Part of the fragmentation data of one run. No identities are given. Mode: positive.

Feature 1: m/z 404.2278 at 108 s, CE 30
BEGIN PEAKS
63.806 / 41
88.112 / 100
99.044 / 46
END PEAKS

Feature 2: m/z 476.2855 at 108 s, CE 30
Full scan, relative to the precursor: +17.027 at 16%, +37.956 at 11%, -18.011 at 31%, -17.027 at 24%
BEGIN PEAKS
88.112 / 54
92.105 / 37
119.086 / 84
124.083 / 36
335.257 / 100
END PEAKS

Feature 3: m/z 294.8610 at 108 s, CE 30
BEGIN PEAKS
62.060 / 45
97.065 / 50
111.044 / 54
123.117 / 100
143.094 / 78
159.900 / 45
202.107 / 59
216.123 / 46
266.166 / 44
277.217 / 43
END PEAKS

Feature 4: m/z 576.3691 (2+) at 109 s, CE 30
BEGIN PEAKS
123.117 / 31
180.748 / 29
202.108 / 37
215.412 / 25
309.823 / 27
355.382 / 28
375.768 / 32
476.316 / 30
509.700 / 29
576.372 / 100
END PEAKS

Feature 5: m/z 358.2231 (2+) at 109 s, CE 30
BEGIN PEAKS
88.112 / 97
112.083 / 37
144.102 / 69
187.323 / 38
209.585 / 46
216.125 / 100
227.523 / 45
250.655 / 58
END PEAKS

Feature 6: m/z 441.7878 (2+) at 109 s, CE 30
BEGIN PEAKS
123.117 / 32
202.107 / 17
216.123 / 59
284.683 / 47
285.184 / 17
334.728 / 92
335.229 / 31
391.743 / 30
441.788 / 100
585.375 / 29
END PEAKS

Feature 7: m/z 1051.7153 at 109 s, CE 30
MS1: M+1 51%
BEGIN PEAKS
166.159 / 10
184.169 / 54
285.181 / 8
302.196 / 5
385.271 / 16
467.350 / 16
668.451 / 15
750.525 / 14
951.621 / 11
1051.715 / 100
END PEAKS

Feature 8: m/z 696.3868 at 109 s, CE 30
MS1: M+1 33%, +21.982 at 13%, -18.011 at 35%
BEGIN PEAKS
86.096 / 4
184.073 / 100
696.394 / 2
END PEAKS

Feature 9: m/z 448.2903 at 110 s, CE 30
BEGIN PEAKS
88.112 / 100
109.090 / 28
131.266 / 25
END PEAKS

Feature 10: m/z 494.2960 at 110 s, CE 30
BEGIN PEAKS
88.112 / 71
102.091 / 100
283.131 / 73
285.775 / 76
END PEAKS

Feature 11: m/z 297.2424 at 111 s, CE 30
BEGIN PEAKS
84.081 / 57
95.086 / 71
99.012 / 50
109.101 / 100
121.101 / 51
147.930 / 51
236.130 / 52
279.233 / 99
END PEAKS

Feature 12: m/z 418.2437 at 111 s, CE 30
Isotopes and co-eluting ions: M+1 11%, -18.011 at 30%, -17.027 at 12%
BEGIN PEAKS
88.112 / 100
99.044 / 68
227.898 / 65
260.970 / 69
383.744 / 60
END PEAKS

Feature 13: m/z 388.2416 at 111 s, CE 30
BEGIN PEAKS
72.081 / 24
88.112 / 100
123.079 / 28
184.170 / 75
END PEAKS

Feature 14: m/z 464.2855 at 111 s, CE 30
BEGIN PEAKS
55.055 / 88
81.070 / 89
88.044 / 100
88.113 / 90
143.976 / 89
184.073 / 96
216.124 / 89
231.181 / 100
454.553 / 93
END PEAKS

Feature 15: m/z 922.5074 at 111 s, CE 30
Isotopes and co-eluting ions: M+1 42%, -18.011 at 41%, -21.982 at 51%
BEGIN PEAKS
184.073 / 100
185.077 / 2
END PEAKS

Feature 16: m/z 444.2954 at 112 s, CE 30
BEGIN PEAKS
72.477 / 55
74.707 / 61
85.572 / 62
88.112 / 100
95.001 / 61
95.919 / 56
97.233 / 62
200.704 / 59
225.531 / 67
END PEAKS

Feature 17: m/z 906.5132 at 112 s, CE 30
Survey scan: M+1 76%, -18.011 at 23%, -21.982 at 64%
BEGIN PEAKS
104.107 / 3
125.000 / 4
184.073 / 100
184.169 / 2
185.076 / 3
189.827 / 2
END PEAKS

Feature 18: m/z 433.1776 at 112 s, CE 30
BEGIN PEAKS
54.245 / 5
59.060 / 8
74.160 / 5
77.192 / 5
78.601 / 5
88.112 / 6
119.085 / 100
144.228 / 5
END PEAKS

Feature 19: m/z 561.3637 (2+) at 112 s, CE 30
BEGIN PEAKS
123.117 / 34
140.143 / 22
202.107 / 34
216.123 / 55
298.201 / 29
312.715 / 71
341.243 / 23
495.342 / 22
561.365 / 100
824.524 / 29
END PEAKS

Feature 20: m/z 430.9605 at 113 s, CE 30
BEGIN PEAKS
59.060 / 48
88.112 / 81
102.091 / 75
123.117 / 100
171.125 / 42
184.133 / 31
202.108 / 99
312.715 / 83
334.728 / 40
430.959 / 50
END PEAKS

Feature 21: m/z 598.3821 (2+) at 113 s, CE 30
BEGIN PEAKS
154.433 / 11
202.107 / 22
246.135 / 43
335.229 / 12
375.763 / 20
476.317 / 35
476.824 / 14
598.385 / 100
868.550 / 15
1012.597 / 20
END PEAKS

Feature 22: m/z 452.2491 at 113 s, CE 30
BEGIN PEAKS
85.065 / 90
92.156 / 79
97.064 / 100
116.365 / 84
148.245 / 86
158.274 / 84
END PEAKS

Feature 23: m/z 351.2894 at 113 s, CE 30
BEGIN PEAKS
85.634 / 78
104.343 / 75
123.081 / 100
145.692 / 68
161.132 / 77
206.570 / 80
351.292 / 87
END PEAKS

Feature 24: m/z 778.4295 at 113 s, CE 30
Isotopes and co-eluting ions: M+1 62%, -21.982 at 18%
BEGIN PEAKS
83.030 / 3
86.097 / 6
104.107 / 3
174.856 / 3
184.073 / 100
220.901 / 3
293.929 / 3
349.118 / 3
565.770 / 4
727.192 / 3
END PEAKS

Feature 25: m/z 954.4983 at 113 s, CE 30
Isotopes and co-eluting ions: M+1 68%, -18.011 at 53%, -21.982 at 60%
BEGIN PEAKS
163.167 / 3
170.802 / 3
184.073 / 100
198.014 / 3
245.075 / 3
338.183 / 3
595.295 / 3
END PEAKS

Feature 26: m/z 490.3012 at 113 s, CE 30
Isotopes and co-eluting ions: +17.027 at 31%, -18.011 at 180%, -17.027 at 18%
BEGIN PEAKS
88.112 / 100
96.906 / 45
113.059 / 59
194.904 / 43
312.106 / 45
END PEAKS

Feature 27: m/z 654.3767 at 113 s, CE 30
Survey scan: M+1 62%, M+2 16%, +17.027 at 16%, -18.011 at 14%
BEGIN PEAKS
184.052 / 6
184.073 / 100
317.021 / 3
337.839 / 3
523.480 / 3
END PEAKS

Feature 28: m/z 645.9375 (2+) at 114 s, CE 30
BEGIN PEAKS
140.143 / 14
184.073 / 19
202.107 / 14
334.727 / 10
341.244 / 17
375.767 / 10
476.319 / 20
495.344 / 14
645.938 / 100
868.549 / 15
END PEAKS

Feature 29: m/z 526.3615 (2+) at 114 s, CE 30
BEGIN PEAKS
133.086 / 20
184.170 / 17
327.204 / 12
334.730 / 21
375.767 / 35
376.266 / 12
476.318 / 27
476.818 / 15
526.362 / 100
585.376 / 12
END PEAKS

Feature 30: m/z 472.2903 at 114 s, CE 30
BEGIN PEAKS
59.060 / 75
88.112 / 89
216.123 / 100
223.001 / 60
END PEAKS

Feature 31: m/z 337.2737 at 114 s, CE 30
BEGIN PEAKS
109.101 / 98
109.868 / 58
111.081 / 79
122.056 / 58
151.112 / 62
213.932 / 61
257.091 / 64
319.265 / 100
337.278 / 79
END PEAKS

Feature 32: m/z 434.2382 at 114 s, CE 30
BEGIN PEAKS
88.112 / 100
99.044 / 58
112.018 / 63
119.085 / 90
133.085 / 61
228.045 / 52
228.870 / 53
240.277 / 53
END PEAKS

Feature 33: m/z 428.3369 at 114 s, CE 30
BEGIN PEAKS
65.017 / 27
85.028 / 65
88.112 / 74
102.127 / 30
330.963 / 26
398.125 / 29
428.339 / 100
END PEAKS

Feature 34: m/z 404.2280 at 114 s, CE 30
BEGIN PEAKS
69.070 / 44
88.112 / 100
97.064 / 69
363.363 / 47
END PEAKS

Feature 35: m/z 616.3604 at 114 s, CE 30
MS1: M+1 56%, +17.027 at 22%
BEGIN PEAKS
89.059 / 2
184.073 / 100
345.261 / 2
474.477 / 3
576.456 / 3
END PEAKS

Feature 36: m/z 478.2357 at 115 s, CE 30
BEGIN PEAKS
59.061 / 80
101.059 / 100
119.087 / 91
123.080 / 100
141.128 / 71
END PEAKS

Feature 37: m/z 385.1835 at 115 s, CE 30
BEGIN PEAKS
88.112 / 100
102.091 / 50
109.066 / 44
123.117 / 57
146.005 / 42
END PEAKS

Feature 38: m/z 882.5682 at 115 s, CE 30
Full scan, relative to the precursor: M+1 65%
BEGIN PEAKS
123.117 / 5
166.159 / 6
184.073 / 100
184.170 / 18
216.124 / 10
298.201 / 10
499.300 / 7
581.378 / 7
668.450 / 6
882.567 / 43
END PEAKS

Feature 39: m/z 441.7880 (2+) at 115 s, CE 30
BEGIN PEAKS
123.117 / 75
133.968 / 29
147.495 / 27
234.176 / 29
284.684 / 87
334.730 / 86
391.741 / 48
441.788 / 100
585.379 / 38
649.487 / 29
END PEAKS

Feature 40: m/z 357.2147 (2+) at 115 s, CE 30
BEGIN PEAKS
123.117 / 31
143.095 / 13
159.065 / 22
176.092 / 9
202.108 / 19
216.123 / 100
250.155 / 53
250.656 / 12
357.217 / 27
416.228 / 38
END PEAKS

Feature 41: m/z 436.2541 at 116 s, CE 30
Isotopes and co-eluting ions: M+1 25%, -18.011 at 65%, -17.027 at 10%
BEGIN PEAKS
67.389 / 56
99.044 / 100
111.530 / 62
114.956 / 54
END PEAKS

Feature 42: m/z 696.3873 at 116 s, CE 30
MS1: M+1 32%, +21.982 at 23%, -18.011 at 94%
BEGIN PEAKS
86.096 / 6
96.017 / 3
184.073 / 100
526.174 / 3
637.366 / 3
END PEAKS

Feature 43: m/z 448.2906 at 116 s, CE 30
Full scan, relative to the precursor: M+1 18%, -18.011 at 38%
BEGIN PEAKS
59.060 / 32
88.112 / 100
97.065 / 31
263.825 / 24
END PEAKS

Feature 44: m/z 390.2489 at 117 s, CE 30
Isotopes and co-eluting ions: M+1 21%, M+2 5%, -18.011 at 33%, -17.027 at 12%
BEGIN PEAKS
59.111 / 72
75.324 / 78
88.112 / 100
95.186 / 74
106.288 / 70
109.064 / 70
147.256 / 65
169.086 / 89
END PEAKS

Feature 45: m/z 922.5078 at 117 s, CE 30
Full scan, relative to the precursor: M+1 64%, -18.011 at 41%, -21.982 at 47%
BEGIN PEAKS
104.107 / 2
125.000 / 2
184.073 / 100
185.077 / 3
END PEAKS

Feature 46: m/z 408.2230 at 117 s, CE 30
BEGIN PEAKS
53.049 / 100
97.065 / 99
115.075 / 95
131.070 / 93
END PEAKS

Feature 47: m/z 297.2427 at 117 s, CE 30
BEGIN PEAKS
84.081 / 56
95.086 / 45
111.080 / 43
157.015 / 41
180.913 / 40
191.888 / 45
214.269 / 43
279.232 / 100
END PEAKS

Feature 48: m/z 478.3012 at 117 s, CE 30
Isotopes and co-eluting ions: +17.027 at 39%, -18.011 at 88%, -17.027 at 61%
BEGIN PEAKS
55.007 / 85
99.044 / 100
108.861 / 84
121.145 / 71
466.478 / 89
END PEAKS

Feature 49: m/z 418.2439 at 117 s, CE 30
BEGIN PEAKS
74.096 / 76
88.112 / 89
97.896 / 58
99.044 / 100
123.080 / 76
137.059 / 71
END PEAKS

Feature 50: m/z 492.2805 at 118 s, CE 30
BEGIN PEAKS
88.112 / 65
99.043 / 56
123.117 / 100
150.104 / 44
216.125 / 66
280.170 / 47
363.170 / 99
386.948 / 45
419.236 / 56
486.139 / 51
END PEAKS

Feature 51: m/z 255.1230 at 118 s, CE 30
BEGIN PEAKS
93.071 / 71
109.065 / 80
111.044 / 89
123.080 / 67
123.116 / 76
167.106 / 100
191.179 / 65
195.138 / 95
255.119 / 84
END PEAKS

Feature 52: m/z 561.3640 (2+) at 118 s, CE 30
BEGIN PEAKS
123.117 / 31
140.142 / 23
202.107 / 34
216.123 / 54
298.200 / 27
312.715 / 73
341.243 / 29
454.305 / 25
561.365 / 100
824.522 / 28
END PEAKS

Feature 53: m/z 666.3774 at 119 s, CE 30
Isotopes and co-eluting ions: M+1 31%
BEGIN PEAKS
86.096 / 2
184.073 / 100
END PEAKS

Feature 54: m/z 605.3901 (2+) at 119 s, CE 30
BEGIN PEAKS
184.074 / 29
202.107 / 16
216.122 / 44
356.741 / 16
498.332 / 22
498.833 / 17
605.395 / 100
912.573 / 17
913.572 / 15
1026.606 / 21
END PEAKS

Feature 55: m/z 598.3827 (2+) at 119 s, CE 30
BEGIN PEAKS
246.133 / 65
284.186 / 15
334.727 / 17
375.765 / 15
476.318 / 26
485.283 / 21
598.384 / 100
868.549 / 19
869.550 / 15
1012.593 / 20
END PEAKS

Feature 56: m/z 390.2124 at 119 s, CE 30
BEGIN PEAKS
60.993 / 50
88.112 / 100
122.012 / 49
338.004 / 62
END PEAKS

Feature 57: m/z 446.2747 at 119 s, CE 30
BEGIN PEAKS
59.060 / 63
88.112 / 100
90.087 / 57
101.138 / 53
142.880 / 58
149.006 / 53
END PEAKS

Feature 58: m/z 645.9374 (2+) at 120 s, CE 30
BEGIN PEAKS
140.143 / 14
184.073 / 14
184.169 / 15
202.108 / 11
341.243 / 16
476.319 / 14
517.359 / 12
595.898 / 11
645.938 / 100
868.561 / 11
END PEAKS

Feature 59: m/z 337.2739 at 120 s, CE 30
BEGIN PEAKS
69.070 / 45
109.101 / 58
122.054 / 86
123.080 / 41
143.880 / 43
249.186 / 67
289.120 / 46
319.263 / 100
337.276 / 53
END PEAKS

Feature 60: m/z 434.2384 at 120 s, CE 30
BEGIN PEAKS
71.094 / 48
74.096 / 51
88.112 / 100
101.060 / 51
119.086 / 84
123.116 / 69
220.170 / 63
233.175 / 54
END PEAKS

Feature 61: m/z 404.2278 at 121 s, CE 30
BEGIN PEAKS
88.112 / 100
97.065 / 57
99.043 / 61
120.067 / 51
136.154 / 50
152.093 / 51
152.131 / 57
195.068 / 51
295.369 / 52
END PEAKS

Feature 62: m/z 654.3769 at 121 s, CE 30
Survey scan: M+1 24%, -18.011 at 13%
BEGIN PEAKS
86.096 / 2
184.073 / 100
END PEAKS

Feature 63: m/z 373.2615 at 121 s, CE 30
BEGIN PEAKS
59.060 / 22
122.055 / 15
174.032 / 17
230.094 / 100
255.233 / 17
286.159 / 53
END PEAKS

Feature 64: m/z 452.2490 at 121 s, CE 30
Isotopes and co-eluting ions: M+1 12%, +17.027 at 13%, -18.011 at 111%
BEGIN PEAKS
54.077 / 52
99.043 / 63
113.880 / 47
311.260 / 100
END PEAKS

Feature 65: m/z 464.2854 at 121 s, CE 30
BEGIN PEAKS
88.112 / 26
95.086 / 22
102.114 / 19
123.118 / 20
184.134 / 24
202.106 / 24
323.259 / 100
END PEAKS

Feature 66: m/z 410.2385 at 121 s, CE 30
BEGIN PEAKS
101.060 / 95
141.092 / 85
184.074 / 100
271.839 / 89
376.293 / 91
END PEAKS

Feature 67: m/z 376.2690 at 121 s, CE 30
BEGIN PEAKS
65.091 / 33
88.112 / 40
97.065 / 81
99.044 / 53
102.091 / 71
123.081 / 52
157.086 / 47
334.729 / 100
335.231 / 50
368.174 / 36
END PEAKS

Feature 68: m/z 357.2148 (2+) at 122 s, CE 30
BEGIN PEAKS
80.956 / 37
101.636 / 45
106.340 / 43
123.117 / 61
135.875 / 47
250.153 / 100
579.836 / 46
662.825 / 48
END PEAKS

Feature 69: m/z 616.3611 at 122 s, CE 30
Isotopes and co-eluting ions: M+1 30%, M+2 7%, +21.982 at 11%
BEGIN PEAKS
86.096 / 2
184.073 / 100
END PEAKS

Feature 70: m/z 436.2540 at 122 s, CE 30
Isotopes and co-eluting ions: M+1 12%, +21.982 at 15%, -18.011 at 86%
BEGIN PEAKS
97.065 / 100
99.044 / 75
151.025 / 77
170.882 / 79
225.833 / 67
END PEAKS

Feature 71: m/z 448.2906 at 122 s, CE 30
BEGIN PEAKS
74.951 / 40
85.028 / 88
88.112 / 100
95.049 / 33
99.044 / 57
121.102 / 35
186.162 / 32
387.296 / 36
END PEAKS

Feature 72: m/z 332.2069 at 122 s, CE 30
BEGIN PEAKS
63.956 / 81
111.043 / 92
263.291 / 95
279.187 / 100
298.075 / 91
END PEAKS

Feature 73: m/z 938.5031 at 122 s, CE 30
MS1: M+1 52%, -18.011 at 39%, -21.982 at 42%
BEGIN PEAKS
184.073 / 100
253.434 / 2
592.004 / 2
887.954 / 3
END PEAKS

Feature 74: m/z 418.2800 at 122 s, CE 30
BEGIN PEAKS
68.866 / 84
69.175 / 83
88.469 / 100
149.318 / 94
179.753 / 88
END PEAKS

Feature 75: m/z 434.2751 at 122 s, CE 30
BEGIN PEAKS
56.977 / 73
88.112 / 100
246.787 / 82
396.329 / 85
END PEAKS

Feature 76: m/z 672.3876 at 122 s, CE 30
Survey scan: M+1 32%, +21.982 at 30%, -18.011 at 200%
BEGIN PEAKS
89.060 / 6
184.073 / 100
221.898 / 5
304.863 / 6
672.390 / 7
END PEAKS

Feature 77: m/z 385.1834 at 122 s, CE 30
BEGIN PEAKS
97.065 / 100
102.091 / 54
109.065 / 54
110.937 / 57
123.041 / 58
135.081 / 55
255.120 / 70
301.321 / 55
END PEAKS

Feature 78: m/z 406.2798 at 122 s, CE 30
BEGIN PEAKS
57.033 / 99
60.069 / 89
81.112 / 100
169.086 / 89
END PEAKS

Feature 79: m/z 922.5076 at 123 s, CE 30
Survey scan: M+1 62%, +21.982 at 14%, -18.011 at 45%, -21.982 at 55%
BEGIN PEAKS
104.107 / 3
184.073 / 100
END PEAKS

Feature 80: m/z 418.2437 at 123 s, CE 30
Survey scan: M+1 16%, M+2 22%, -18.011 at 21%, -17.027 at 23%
BEGIN PEAKS
65.015 / 86
125.096 / 100
178.893 / 88
346.249 / 94
END PEAKS

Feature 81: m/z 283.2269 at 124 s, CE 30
BEGIN PEAKS
104.992 / 91
123.081 / 100
153.128 / 75
173.135 / 84
265.216 / 83
283.224 / 74
END PEAKS

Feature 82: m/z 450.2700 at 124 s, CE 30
BEGIN PEAKS
88.112 / 100
97.064 / 79
113.060 / 64
295.286 / 65
426.798 / 58
END PEAKS

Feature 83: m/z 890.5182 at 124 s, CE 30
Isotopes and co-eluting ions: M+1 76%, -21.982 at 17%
BEGIN PEAKS
184.073 / 100
185.077 / 4
END PEAKS

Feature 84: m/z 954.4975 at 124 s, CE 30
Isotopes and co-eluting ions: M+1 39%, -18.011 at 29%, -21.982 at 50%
BEGIN PEAKS
184.073 / 100
379.903 / 3
694.677 / 3
755.903 / 3
847.670 / 3
END PEAKS

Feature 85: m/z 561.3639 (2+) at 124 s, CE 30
BEGIN PEAKS
123.117 / 31
140.143 / 20
202.107 / 31
216.123 / 34
298.201 / 29
312.715 / 60
341.243 / 22
454.304 / 31
561.364 / 100
824.528 / 27
END PEAKS

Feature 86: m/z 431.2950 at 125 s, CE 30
BEGIN PEAKS
58.065 / 47
119.086 / 64
123.117 / 100
165.064 / 48
176.823 / 42
202.108 / 66
284.684 / 73
312.712 / 56
334.728 / 65
397.931 / 57
END PEAKS

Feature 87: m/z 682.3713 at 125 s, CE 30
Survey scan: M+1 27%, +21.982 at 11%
BEGIN PEAKS
86.097 / 4
184.073 / 100
END PEAKS

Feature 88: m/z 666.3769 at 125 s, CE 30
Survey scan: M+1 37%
BEGIN PEAKS
86.096 / 4
184.073 / 100
666.381 / 2
END PEAKS

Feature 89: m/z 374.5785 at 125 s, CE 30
BEGIN PEAKS
59.060 / 45
88.112 / 100
99.044 / 65
111.044 / 43
113.060 / 56
123.116 / 71
123.940 / 48
169.085 / 41
255.233 / 58
353.792 / 45
END PEAKS

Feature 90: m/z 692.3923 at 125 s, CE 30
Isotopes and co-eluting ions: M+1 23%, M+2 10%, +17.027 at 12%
BEGIN PEAKS
184.073 / 100
692.394 / 2
END PEAKS

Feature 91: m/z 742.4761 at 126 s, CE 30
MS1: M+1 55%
BEGIN PEAKS
78.344 / 9
101.440 / 9
159.483 / 8
184.073 / 100
305.085 / 8
706.506 / 29
END PEAKS

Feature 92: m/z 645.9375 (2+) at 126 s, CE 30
BEGIN PEAKS
140.144 / 10
166.159 / 9
184.074 / 47
184.170 / 13
341.242 / 18
476.317 / 13
476.821 / 10
495.345 / 13
645.937 / 100
868.554 / 12
END PEAKS

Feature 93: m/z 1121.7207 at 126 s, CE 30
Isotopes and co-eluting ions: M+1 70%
BEGIN PEAKS
140.143 / 44
154.833 / 42
166.159 / 100
216.122 / 58
298.201 / 80
686.018 / 40
706.511 / 40
814.348 / 37
END PEAKS

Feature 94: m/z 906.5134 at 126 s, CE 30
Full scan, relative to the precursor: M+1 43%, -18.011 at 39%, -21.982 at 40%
BEGIN PEAKS
125.000 / 2
184.073 / 100
END PEAKS

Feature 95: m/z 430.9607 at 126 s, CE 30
BEGIN PEAKS
88.112 / 71
123.117 / 66
202.108 / 79
312.715 / 100
334.729 / 52
END PEAKS

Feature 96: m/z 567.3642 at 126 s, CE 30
BEGIN PEAKS
86.097 / 20
184.072 / 100
185.078 / 23
279.783 / 16
508.253 / 20
567.366 / 43
END PEAKS

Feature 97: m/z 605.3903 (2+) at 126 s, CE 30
BEGIN PEAKS
184.074 / 34
216.123 / 36
356.741 / 13
397.783 / 12
454.800 / 15
498.332 / 24
567.362 / 21
605.396 / 100
912.576 / 14
1026.608 / 12
END PEAKS

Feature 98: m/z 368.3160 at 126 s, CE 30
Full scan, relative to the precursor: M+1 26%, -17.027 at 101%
BEGIN PEAKS
88.112 / 39
123.081 / 23
229.200 / 19
249.056 / 24
368.319 / 100
END PEAKS

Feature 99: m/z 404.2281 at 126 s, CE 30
BEGIN PEAKS
88.112 / 100
104.072 / 74
113.060 / 91
308.758 / 72
329.116 / 83
350.965 / 73
END PEAKS

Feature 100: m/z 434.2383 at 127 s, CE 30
BEGIN PEAKS
88.112 / 100
123.081 / 75
348.174 / 73
422.044 / 77
END PEAKS

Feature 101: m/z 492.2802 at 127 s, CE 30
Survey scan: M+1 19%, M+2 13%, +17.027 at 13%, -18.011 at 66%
BEGIN PEAKS
58.959 / 35
88.112 / 46
99.044 / 51
363.172 / 100
419.236 / 58
END PEAKS

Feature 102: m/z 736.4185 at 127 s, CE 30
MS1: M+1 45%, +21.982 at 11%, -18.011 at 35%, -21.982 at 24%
BEGIN PEAKS
86.097 / 5
184.073 / 100
END PEAKS

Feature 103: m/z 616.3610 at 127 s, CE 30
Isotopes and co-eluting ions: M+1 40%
BEGIN PEAKS
86.096 / 3
184.073 / 100
616.358 / 3
END PEAKS

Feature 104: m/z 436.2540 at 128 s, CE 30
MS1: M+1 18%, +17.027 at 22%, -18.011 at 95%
BEGIN PEAKS
99.044 / 100
111.955 / 46
147.106 / 48
317.011 / 58
END PEAKS

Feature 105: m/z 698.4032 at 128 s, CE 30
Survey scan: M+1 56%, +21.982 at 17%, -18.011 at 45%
BEGIN PEAKS
86.096 / 4
184.073 / 100
698.399 / 3
END PEAKS

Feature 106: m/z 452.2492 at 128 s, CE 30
BEGIN PEAKS
55.053 / 7
71.063 / 6
311.258 / 100
359.925 / 6
END PEAKS

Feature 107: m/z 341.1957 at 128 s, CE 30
BEGIN PEAKS
67.199 / 74
68.619 / 100
97.065 / 99
120.461 / 86
187.918 / 79
232.443 / 93
END PEAKS

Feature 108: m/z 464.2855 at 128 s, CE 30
BEGIN PEAKS
169.942 / 69
182.167 / 70
221.216 / 63
321.963 / 79
323.257 / 100
END PEAKS

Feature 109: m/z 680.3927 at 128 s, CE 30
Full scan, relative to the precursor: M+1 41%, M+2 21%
BEGIN PEAKS
71.895 / 2
86.096 / 3
100.024 / 2
184.073 / 100
419.267 / 2
END PEAKS

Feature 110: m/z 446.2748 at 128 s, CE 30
BEGIN PEAKS
88.112 / 100
95.085 / 78
197.073 / 71
197.815 / 60
242.741 / 63
259.097 / 60
END PEAKS

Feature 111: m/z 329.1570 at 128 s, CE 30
BEGIN PEAKS
56.425 / 95
66.675 / 85
94.672 / 100
102.578 / 95
134.866 / 87
182.763 / 87
240.501 / 91
329.158 / 95
END PEAKS

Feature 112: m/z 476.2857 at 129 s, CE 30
BEGIN PEAKS
59.061 / 22
64.998 / 26
85.924 / 23
131.145 / 23
153.092 / 29
244.160 / 25
335.258 / 100
364.175 / 36
367.993 / 25
END PEAKS

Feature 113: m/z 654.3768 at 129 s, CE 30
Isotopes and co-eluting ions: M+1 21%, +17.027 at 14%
BEGIN PEAKS
73.889 / 3
86.096 / 3
140.862 / 3
184.073 / 100
343.258 / 2
524.487 / 2
END PEAKS

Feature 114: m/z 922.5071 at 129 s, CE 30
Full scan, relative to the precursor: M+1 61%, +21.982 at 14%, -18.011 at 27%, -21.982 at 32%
BEGIN PEAKS
125.000 / 3
184.073 / 100
END PEAKS

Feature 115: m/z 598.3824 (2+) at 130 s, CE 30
BEGIN PEAKS
184.073 / 16
202.108 / 14
246.134 / 55
325.724 / 15
334.727 / 14
375.768 / 14
447.791 / 22
476.318 / 28
598.385 / 100
868.571 / 20
END PEAKS

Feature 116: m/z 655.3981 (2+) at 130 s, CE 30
BEGIN PEAKS
184.073 / 100
186.649 / 6
202.108 / 10
216.124 / 19
377.127 / 9
388.564 / 6
548.343 / 10
556.537 / 6
629.715 / 6
655.395 / 37
END PEAKS

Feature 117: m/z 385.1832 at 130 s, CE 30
BEGIN PEAKS
88.111 / 55
97.064 / 100
218.745 / 46
END PEAKS

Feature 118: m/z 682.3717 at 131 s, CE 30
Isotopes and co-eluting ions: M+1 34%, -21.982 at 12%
BEGIN PEAKS
86.096 / 3
184.073 / 100
END PEAKS

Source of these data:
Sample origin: Caenorhabditis elegans
Mass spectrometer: Thermo Orbitrap ID-X Tribrid
Genotype: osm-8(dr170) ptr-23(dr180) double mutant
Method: positive mode lipidomics, C18
Time: day 1 adult
Material: whole worms (day 1 adults)
Medium: NGM plates with OP50, 51 mM NaCl
Sample: sample source: C.Elegans tissue
Title: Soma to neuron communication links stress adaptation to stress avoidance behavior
